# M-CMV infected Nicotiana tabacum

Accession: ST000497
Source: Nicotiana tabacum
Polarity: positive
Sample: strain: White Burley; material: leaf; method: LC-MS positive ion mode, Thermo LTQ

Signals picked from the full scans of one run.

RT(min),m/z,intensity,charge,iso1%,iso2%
5.75,969.7,4.4e4,1,87,-
5.75,778.2,2.8e4,-,-,-
5.75,882.9,2.4e4,-,-,-
5.75,448.3,2.1e4,-,-,-
5.75,989.5,1.7e4,-,-,-
5.75,630.3,5.6e4,-,-,-
5.75,299.2,2.8e4,-,-,-
5.75,972.5,2.2e4,-,-,-
5.76,677.6,5.7e4,1,58,-
5.76,631.4,5.0e4,1,40,-
5.76,635.3,3.6e4,-,-,-
5.76,612.4,3.2e4,-,-,-
5.76,676.5,3.2e4,-,-,-
5.76,708.8,2.5e4,-,-,-
5.76,843.6,1.9e4,-,-,-
5.76,821.6,1.7e4,-,-,-
5.76,633.0,1.7e4,-,-,-
5.77,751.0,5.9e4,-,-,-
5.77,679.7,3.8e4,-,-,-
5.77,949.0,2.9e4,-,-,-
5.77,745.7,2.8e4,1,51,-
5.77,744.7,2.5e4,-,-,-
5.77,855.2,2.1e4,-,-,-
5.77,764.0,1.9e4,-,-,-
5.77,631.9,1.8e4,-,-,-
5.77,918.7,1.8e4,-,-,-
5.77,680.6,8.9e4,-,-,-
5.77,826.5,6.5e4,-,-,-
5.77,313.5,4.1e4,-,-,-
5.77,818.7,4.0e4,-,-,-
5.77,489.1,3.3e4,-,-,-
5.77,369.4,2.9e4,-,-,-
5.77,665.6,1.7e4,-,-,-
5.78,831.8,4.8e4,1,59,-
5.78,837.0,3.0e4,-,-,-
5.78,901.4,2.0e4,-,-,-
5.78,193.0,2.0e4,-,-,-
5.78,835.8,1.8e4,-,-,-
5.78,736.6,1.8e4,-,-,-
5.78,952.3,1.7e4,-,-,-
5.78,415.4,1.7e4,-,-,-
5.79,601.6,7.0e4,1,47,-
5.79,953.8,2.9e4,1,68,-
5.79,737.8,2.7e4,-,-,-
5.79,766.2,2.7e4,-,-,-
5.79,778.6,2.6e4,-,-,-
5.79,400.2,1.9e4,-,-,-
5.79,999.6,1.9e4,-,-,-
5.79,273.4,1.8e4,-,-,-
5.80,973.8,7.7e4,1,67,-
5.80,968.3,3.9e4,1,56,-
5.80,849.8,3.0e4,-,-,-
5.80,285.4,2.5e4,-,-,-
5.80,197.3,2.4e4,-,-,-
5.81,385.6,5.4e4,-,-,-
5.81,823.7,2.5e4,-,-,-
5.81,821.8,2.3e4,-,-,-
5.81,793.7,2.1e4,-,-,-
5.81,846.6,2.0e4,-,-,-
5.81,899.8,2.0e4,1,81,-
5.81,756.7,3.8e4,1,58,29
5.81,826.1,3.6e4,-,-,-
5.81,609.6,3.0e4,-,-,-
5.81,902.7,2.5e4,-,-,-
5.81,340.5,2.3e4,-,-,-
5.81,624.5,1.8e4,1,56,-
5.82,379.4,8.9e4,1,34,-
5.82,325.4,1.8e4,-,-,-
5.83,774.4,5.3e4,1,74,-
5.83,546.6,4.9e4,-,-,-
5.83,547.7,4.3e4,-,-,-
5.83,905.4,2.4e4,-,-,-
5.83,863.5,1.7e4,1,63,-
5.83,585.4,3.8e4,1,27,-
5.83,969.9,3.7e4,-,-,-
5.83,993.8,2.0e4,-,-,-
5.83,287.2,1.8e4,-,-,-
5.84,783.8,4.5e4,-,-,-
5.84,848.9,4.4e4,-,-,-
5.84,362.5,2.0e4,-,-,-
5.84,804.7,1.8e4,-,-,-
5.84,523.6,1.7e4,-,-,-
5.86,244.2,6.8e4,1,21,-
5.86,771.7,6.2e4,1,52,-
5.86,793.2,4.6e4,-,-,-
5.86,771.0,4.1e4,-,-,-
5.86,729.7,2.1e4,1,65,-
5.86,364.4,2.0e4,-,-,-
5.86,860.7,1.7e4,-,-,-
5.86,407.7,1.6e4,-,-,-
5.86,360.3,4.1e4,1,39,-
5.86,666.3,3.8e4,-,-,-
5.86,766.3,3.0e4,1,45,-
5.86,917.7,2.0e4,-,-,-
5.86,445.5,2.0e4,-,-,-
5.86,366.6,1.7e4,-,-,-
5.86,792.1,1.7e4,-,-,-
5.87,621.6,3.4e4,1,34,-
5.87,105.1,2.6e4,-,-,-
5.87,924.8,2.2e4,1,70,-
